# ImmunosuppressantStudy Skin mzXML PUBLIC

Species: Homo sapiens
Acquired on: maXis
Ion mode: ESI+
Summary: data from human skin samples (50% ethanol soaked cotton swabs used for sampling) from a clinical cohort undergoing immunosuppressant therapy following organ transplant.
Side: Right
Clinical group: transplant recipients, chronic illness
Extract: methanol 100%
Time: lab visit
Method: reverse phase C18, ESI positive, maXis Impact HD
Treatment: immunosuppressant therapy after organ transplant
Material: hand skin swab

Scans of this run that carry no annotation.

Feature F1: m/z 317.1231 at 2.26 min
mz,intensity
124.0382,29
125.0611,9
139.0741,10
151.0404,10
152.0459,22
153.0574,12
161.0614,7
166.0602,10
167.0712,28
168.0725,7
170.0575,8
175.0754,11
178.0619,20
179.0354,23
179.0652,11
181.0836,12
182.0566,39
183.0635,16
189.0506,9
191.0695,10
192.0740,13
193.0791,8
194.0562,100
196.0719,7
197.0799,23
203.0673,8
204.0722,14
205.0472,11
208.0753,8
209.0786,10
220.0730,13
221.0791,15
233.0442,10
234.0855,8
235.0942,12
263.0902,9

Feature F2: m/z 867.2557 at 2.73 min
mz,intensity
85.0258,4
108.0455,6
123.0457,8
155.9749,4
156.0107,90
157.0179,9
158.0043,6
167.1152,5
181.0514,5
203.0375,4
219.1002,11
220.1022,5
249.1115,35
250.1113,10
285.0197,100
286.0221,15
287.0185,28
287.0738,7
289.1080,5
300.0588,5
303.1116,4
339.1747,6
355.0911,6
375.0618,5
387.1667,4
437.1437,4
444.0828,5
498.1695,4
505.1158,6
519.1612,5
563.1830,4
565.1441,4
602.7309,5
605.2212,14
606.2179,11
655.6507,4

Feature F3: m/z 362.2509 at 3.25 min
mz,intensity
79.0527,9
97.0617,9
107.0521,16
108.0579,9
109.0614,8
121.0968,9
123.0787,14
124.0461,9
125.0953,15
131.0537,9
132.0403,9
137.0588,100
139.0720,15
149.0911,9
150.0664,9
161.1024,9
165.0569,13
167.0717,10
167.0997,10
175.0785,10
176.9324,9
179.1076,9
181.0476,13
189.0916,9
192.1138,10
203.1055,10
206.1278,11
209.1236,9
227.1615,10
242.0727,9
248.1412,12
257.0553,11
263.1737,10
268.1137,10
319.1890,9
347.1752,9

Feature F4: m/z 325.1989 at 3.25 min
mz,intensity
91.0517,6
95.0490,6
99.0443,7
100.0456,8
109.0636,7
122.0369,14
123.0765,7
125.0618,11
125.0956,7
131.0757,7
132.0929,9
133.0657,11
135.0666,7
136.0265,8
137.0609,19
139.0345,8
145.1026,8
146.9919,7
149.0988,7
150.0995,8
171.1162,8
175.1106,6
181.0487,42
183.0666,7
183.1016,7
198.1075,8
201.0050,8
205.1597,9
216.1011,7
223.0889,9
238.0308,7
241.0397,7
259.0515,8
262.2892,9
323.1848,16
325.1977,100

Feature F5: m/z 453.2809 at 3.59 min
mz,intensity
95.0890,6
121.0195,5
121.0634,5
131.0491,8
149.0231,5
151.1113,5
157.0661,5
162.9961,4
164.1142,5
165.0894,5
178.0589,5
183.1340,5
184.0702,4
185.0416,5
209.0805,5
221.0888,6
233.0431,5
243.1212,5
253.1812,5
259.1574,5
267.0779,5
267.1006,8
288.1302,5
289.1385,9
319.1464,6
352.1550,5
391.1709,5
393.2374,5
417.2033,5
419.1703,5
426.9527,7
433.2556,12
434.2633,8
435.2696,11
451.2657,43
453.2820,100

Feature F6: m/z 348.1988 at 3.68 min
mz,intensity
91.0539,37
95.0502,80
95.0844,39
107.0483,54
107.0836,41
108.1014,51
109.1009,43
119.0516,47
119.0847,46
121.1020,46
123.0785,71
124.0528,46
124.0861,44
125.0962,33
135.1130,43
137.1297,47
146.1057,59
147.1165,73
153.1254,43
155.1056,100
160.1157,44
165.1257,44
168.0794,56
173.1218,33
177.0358,44
179.1019,47
181.1211,46
189.1254,81
207.0944,39
230.0461,43
247.0556,43
249.1483,37
257.1818,37
259.0901,86
293.2067,91
333.2025,59

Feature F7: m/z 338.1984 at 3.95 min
mz,intensity
96.0898,63
105.0730,65
110.0920,69
119.0515,71
127.1124,65
133.0651,69
169.0982,61
173.0992,61
179.0712,61
185.0984,73
187.0380,71
190.1282,65
205.0856,100
225.1371,63
249.1478,41
257.1480,82
282.2656,61
319.1883,71
319.9545,73
321.1132,63
336.1896,59

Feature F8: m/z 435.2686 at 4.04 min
mz,intensity
107.0941,6
119.0881,7
121.0656,8
123.0457,6
123.0810,6
126.1108,5
133.0974,6
150.9449,6
163.0801,9
165.0211,6
168.0769,5
181.0483,6
199.0440,5
199.1168,6
203.1169,5
205.1120,9
209.1313,5
213.1080,6
215.1742,5
227.0596,7
245.0748,5
245.1399,8
281.0936,6
292.1908,5
318.1740,6
333.1612,7
335.1911,9
337.0472,5
366.0914,5
377.2350,9
417.2326,7
417.2664,10
419.2684,6
433.2305,11
433.2499,17
435.2707,100

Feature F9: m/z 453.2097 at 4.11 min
mz,intensity
93.0782,4
107.0872,4
109.1026,4
119.0776,4
123.0807,7
128.0819,4
150.1312,4
157.1110,4
172.1129,4
191.1066,4
197.1340,5
199.0729,4
208.1686,4
209.0758,6
217.2179,4
235.0949,8
237.0364,5
241.1132,4
247.0932,4
249.1460,4
251.1286,6
265.2065,4
267.1255,6
287.0822,4
291.1516,7
293.1753,5
309.1622,12
315.1204,8
335.1836,10
349.1858,4
377.1975,4
393.2219,4
433.2643,6
450.2553,5
451.2665,29
453.2097,100

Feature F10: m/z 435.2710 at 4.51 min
mz,intensity
96.0839,4
105.0669,3
121.0896,3
125.0943,3
128.0796,4
133.0947,4
145.0988,3
147.1166,5
165.1004,5
167.1023,4
171.1018,4
179.1165,4
181.1371,3
187.0870,4
188.1317,3
205.1369,4
215.9782,3
227.1269,6
235.1312,3
237.1131,4
245.0912,3
249.1425,3
263.1236,3
293.1399,3
302.1735,3
317.1699,3
318.1771,3
319.1088,3
337.0983,3
337.2043,3
417.2553,4
420.1738,3
432.2401,3
433.2169,6
433.2556,18
435.2697,100

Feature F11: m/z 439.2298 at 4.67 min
mz,intensity
94.0433,8
97.0664,9
97.1037,9
99.0423,8
105.0736,10
119.0494,8
137.1017,10
151.0379,12
153.1081,8
155.1106,10
163.1513,9
173.0626,8
176.1017,8
177.0491,9
183.1083,10
185.0958,8
189.0397,8
199.0758,8
199.1124,8
204.1400,8
207.0640,10
207.1385,8
213.1164,9
225.1014,8
233.1526,8
243.0498,8
260.1940,10
263.1222,8
267.1235,9
307.1687,9
321.0527,10
369.2038,12
402.8284,10
436.2745,10
437.2561,13
439.2298,100

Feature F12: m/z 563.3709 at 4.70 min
mz,intensity
95.0541,5
125.0968,7
128.0729,5
138.0992,6
141.0873,6
153.0539,5
157.0646,5
167.0712,5
173.1473,5
175.0771,5
177.0534,6
213.1123,6
213.1345,5
221.1540,6
223.0950,5
247.1760,5
261.1445,5
293.1224,6
295.0811,6
305.1024,5
309.0773,5
309.1963,5
317.1751,7
333.1662,6
335.1852,5
335.2173,5
357.1241,5
361.2014,5
409.2185,5
424.2495,5
447.2686,8
560.2737,5
560.3187,6
561.2545,5
561.3373,17
563.3710,100

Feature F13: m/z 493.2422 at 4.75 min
mz,intensity
109.0997,9
123.0347,8
123.0833,8
128.1180,8
131.0834,8
140.0721,8
141.0945,9
149.0928,11
150.0996,8
163.0776,10
163.1107,10
164.1194,8
165.0877,8
167.0844,8
175.0752,9
182.0980,8
205.1200,15
223.1427,10
231.0804,9
241.1598,9
245.0638,8
249.1137,12
249.1826,8
269.1323,8
317.1327,8
322.1956,8
323.1400,9
340.1034,8
347.1060,12
351.2243,8
377.1900,9
415.2453,8
429.4874,9
475.2292,9
491.2515,11
493.2430,100

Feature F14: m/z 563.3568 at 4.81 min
mz,intensity
97.1006,19
99.0462,15
111.0826,17
112.0871,17
113.0589,15
120.0775,15
121.1002,15
125.0963,34
137.0598,22
143.0679,30
157.0874,15
159.1043,16
163.1131,25
175.0893,26
204.1115,17
213.1071,17
227.1267,57
245.1401,19
246.0582,16
267.1625,19
276.1689,17
279.1678,21
295.1393,15
309.1368,15
323.1363,15
349.1602,21
351.1729,15
369.2441,19
379.2308,15
431.1685,15
440.1676,15
447.2709,17
459.8057,15
463.2559,15
561.3357,79
563.3570,100

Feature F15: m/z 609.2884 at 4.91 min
mz,intensity
124.0853,8
125.0940,8
139.1105,9
151.0746,12
175.0971,11
179.1086,8
193.1248,10
197.0775,8
209.0768,9
210.1386,7
211.0906,10
223.1323,10
225.1067,8
227.1272,10
237.1101,8
245.1375,8
249.0882,7
254.0820,8
287.1677,8
319.1109,7
320.2040,8
337.1423,7
337.2320,7
375.0392,8
382.1956,8
421.1895,15
423.2008,11
435.1985,14
436.2094,11
439.2281,8
605.3806,9
606.3202,11
607.3005,24
607.3513,8
607.4263,8
609.2897,100

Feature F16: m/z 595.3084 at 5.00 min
mz,intensity
107.0882,8
111.0826,6
125.0946,12
131.0878,6
167.0673,8
183.0593,6
183.0972,10
199.1375,5
209.0770,34
211.0987,6
227.1269,20
228.1266,8
249.1101,8
249.1446,6
251.1888,5
256.1303,6
263.1253,8
281.1340,8
293.1723,5
297.0513,5
349.1924,6
351.1758,6
369.1902,6
377.1626,6
377.1931,10
401.2142,6
407.2062,15
408.2021,12
409.2206,18
423.1939,11
435.1979,15
436.1965,9
579.2653,5
593.2798,7
593.3286,18
595.3075,100

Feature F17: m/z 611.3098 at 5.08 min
mz,intensity
83.0524,6
91.0453,6
97.0684,6
99.0820,7
109.1018,6
137.0981,12
153.0918,9
157.1042,7
163.1091,7
167.0741,8
175.0937,6
177.0968,8
179.1060,7
197.0786,8
211.0955,15
211.1629,8
213.1133,7
227.1269,7
263.0822,9
268.1238,6
291.2012,8
305.2139,6
334.2454,7
381.1859,6
386.2203,8
401.2103,8
401.2577,9
411.2335,6
421.1830,6
423.2000,17
424.1982,15
437.2168,15
438.2140,6
537.2655,8
609.3478,32
611.3036,100

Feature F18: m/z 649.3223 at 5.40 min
mz,intensity
109.1018,10
125.0937,19
138.0898,11
147.1224,9
159.1039,9
173.0981,9
189.1100,18
203.1226,9
209.1186,9
211.0954,16
212.0947,9
221.1125,11
229.1982,9
242.1286,9
248.1461,10
269.1844,9
273.0987,11
289.1419,9
332.2458,10
341.2280,11
395.2740,9
399.2370,9
404.2165,9
407.2410,10
409.2231,16
423.1990,20
423.2368,11
431.2678,9
461.2098,11
462.2126,9
463.2297,11
475.2336,20
483.1542,9
647.2970,16
647.3797,21
649.3172,100

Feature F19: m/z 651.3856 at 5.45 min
mz,intensity
107.0825,12
119.0504,9
123.0412,13
124.0838,8
137.0597,8
147.1160,8
151.0770,9
151.1119,8
163.0762,8
184.0715,15
203.0743,8
209.0784,8
213.1138,11
218.0552,8
228.1321,13
237.1114,8
241.1698,8
249.0598,9
249.1077,10
287.2655,8
295.1563,8
308.2165,8
314.2275,8
324.1625,9
335.2174,9
339.2505,13
340.1766,11
377.2014,8
389.2472,8
394.2350,8
423.2000,8
460.2028,8
648.4213,8
649.3171,22
649.3566,23
651.3842,100

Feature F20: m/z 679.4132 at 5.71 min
mz,intensity
109.1059,7
121.1029,11
133.1117,7
135.1230,7
149.0979,12
151.1112,11
153.0735,7
157.1010,13
184.0737,16
185.0767,8
190.1062,9
205.1255,9
209.1283,8
246.1393,9
265.1422,7
278.1614,7
284.1316,8
325.1881,8
370.1964,7
375.2969,8
381.1877,7
401.2133,10
429.1890,7
437.2975,9
453.2316,7
453.3037,8
466.3148,9
475.2365,10
491.2285,7
491.3246,9
493.2370,9
525.3730,7
677.3480,10
677.3589,9
677.3804,11
679.4167,100

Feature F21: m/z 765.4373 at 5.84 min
mz,intensity
95.0859,7
125.0974,15
133.0997,6
141.0887,8
163.1131,6
205.1997,6
245.1386,10
246.1393,7
255.2090,9
295.1528,6
296.1253,7
301.1601,6
303.2095,6
307.2069,7
335.2070,6
351.1745,7
351.2186,14
353.2331,9
360.2544,6
397.2162,9
403.3040,6
404.2481,6
409.1587,6
417.2339,8
454.7125,6
457.1873,6
555.3021,6
563.3024,6
577.3346,16
578.3358,8
623.8692,6
761.4294,6
762.3929,7
763.3750,8
763.4362,28
765.4335,100

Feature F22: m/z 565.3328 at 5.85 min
mz,intensity
97.0624,8
105.0730,9
109.0934,8
122.0976,10
133.0876,8
140.0625,9
147.0459,8
147.0797,11
151.0231,8
152.1436,8
155.1056,8
167.1049,8
195.1141,9
203.1140,8
223.1187,8
236.1420,8
241.1472,8
247.1808,10
271.1221,12
275.1936,8
285.1665,8
291.2111,8
299.2447,9
306.2234,9
311.1111,8
321.2039,8
341.2333,8
355.1848,8
363.2152,12
377.2214,11
413.1577,8
467.2141,8
545.3543,9
563.2818,15
563.3508,23
565.3330,100

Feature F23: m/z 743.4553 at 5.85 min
mz,intensity
125.0958,14
143.1017,12
147.1173,9
155.1088,14
157.0802,9
167.1049,12
171.1014,12
189.1123,36
193.1212,17
211.1334,8
227.1281,100
228.1297,17
245.1366,15
246.1371,12
253.1241,8
275.1985,21
279.1587,10
293.2107,31
397.2210,22
398.2249,9
398.2846,8
399.2301,27
400.2367,8
401.2491,10
415.2382,13
417.2236,10
437.2509,10
446.2947,8
455.2651,13
458.2439,9
519.3394,9
520.3431,8
551.3214,8
740.4650,10
741.4023,10
741.4838,12

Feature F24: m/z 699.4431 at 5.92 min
mz,intensity
109.1038,5
112.0923,5
141.0896,5
167.1461,6
172.0993,5
183.1016,7
185.1399,5
191.1413,5
195.1033,5
199.1021,5
200.1139,6
203.1055,5
203.1436,5
213.1150,7
223.1357,5
225.1102,5
227.1313,13
251.1395,8
257.1527,6
267.1201,8
273.1566,5
275.1956,5
305.1545,6
309.1332,5
317.2021,5
379.2097,5
383.1655,5
387.2290,5
511.2692,5
519.3214,6
625.3275,5
661.3707,6
696.4308,7
697.3397,5
697.4189,31
699.4440,100

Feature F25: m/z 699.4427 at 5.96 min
mz,intensity
95.0852,4
99.0503,4
123.1194,6
124.0817,4
125.0954,7
133.0989,4
149.0281,4
157.1062,4
165.1313,4
185.1242,4
191.1039,5
207.1071,4
209.0835,4
210.0815,4
227.1064,5
227.1277,7
249.2015,6
263.1385,4
293.2090,5
351.2404,4
363.2129,4
393.2752,4
413.2715,5
433.3326,5
436.2451,4
451.2320,4
453.2893,4
507.2247,4
511.3182,5
551.3417,4
629.7881,4
679.4575,4
681.4136,5
683.4239,5
697.4265,15
699.4432,100

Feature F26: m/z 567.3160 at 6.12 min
mz,intensity
95.0862,9
97.0665,9
111.0806,9
115.0786,9
125.0573,9
125.0976,12
147.1223,9
175.0949,9
175.1530,10
187.1553,10
189.1122,12
197.0818,13
199.0844,9
199.1546,10
207.1175,9
211.0922,18
212.0948,9
223.1398,10
249.1072,16
285.1769,9
290.1879,10
353.0641,10
353.1764,10
370.0536,9
379.2054,32
393.1786,9
393.2261,31
394.2254,12
423.2021,19
459.2767,9
487.3626,11
538.8146,9
565.3298,16
565.3665,48
565.4357,12
567.3151,100

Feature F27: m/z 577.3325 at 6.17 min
mz,intensity
97.0918,20
114.1063,21
119.0884,23
122.0667,21
125.0977,24
157.0785,20
161.0089,21
161.0961,20
165.0901,34
171.1008,52
189.1089,40
193.1116,23
209.0734,39
209.1171,25
221.0798,23
223.1348,28
226.1362,28
227.1260,58
235.0934,21
236.1480,26
267.1591,21
295.1186,21
301.1393,30
331.1878,32
332.1857,31
333.2041,21
336.1848,21
369.2284,38
389.2274,23
391.2115,65
393.2224,37
418.6932,20
435.2123,23
557.3256,28
575.3142,63
577.3364,100

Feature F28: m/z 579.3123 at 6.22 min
mz,intensity
83.0868,8
107.0872,8
111.1183,7
119.0885,8
123.0781,10
125.0940,13
140.0697,7
141.0873,8
142.0822,8
165.0918,7
169.0894,7
201.1266,9
209.0758,21
227.1276,10
235.1272,7
241.1257,8
245.1406,7
265.1061,8
265.1450,10
278.1383,7
293.2027,8
297.1476,8
300.1830,10
301.1385,29
302.1436,14
307.2455,8
331.2556,7
333.1986,9
369.2265,13
391.2090,23
435.1943,27
443.2188,7
494.2947,8
576.3216,9
577.3375,36
579.3143,100

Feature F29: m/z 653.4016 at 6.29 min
mz,intensity
123.1161,8
131.0832,8
151.0718,12
151.1090,12
152.1106,8
156.1465,8
159.1168,9
171.0805,8
176.0990,8
177.1083,9
181.1049,8
187.1033,11
189.1108,12
191.1070,13
227.1215,10
238.1721,9
241.1623,9
255.1687,9
259.1349,15
263.1655,9
267.1804,10
281.1879,10
319.2246,11
385.1913,12
399.2374,15
431.2900,10
435.3425,10
444.2462,16
447.2920,9
465.3025,18
467.2919,9
497.2629,11
597.2934,9
609.3575,20
651.3996,15
653.3990,100

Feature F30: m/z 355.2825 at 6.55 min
mz,intensity
93.0744,11
107.0502,8
155.9725,8
206.1509,11
221.1274,8
298.1818,9
353.2643,6
355.2805,100
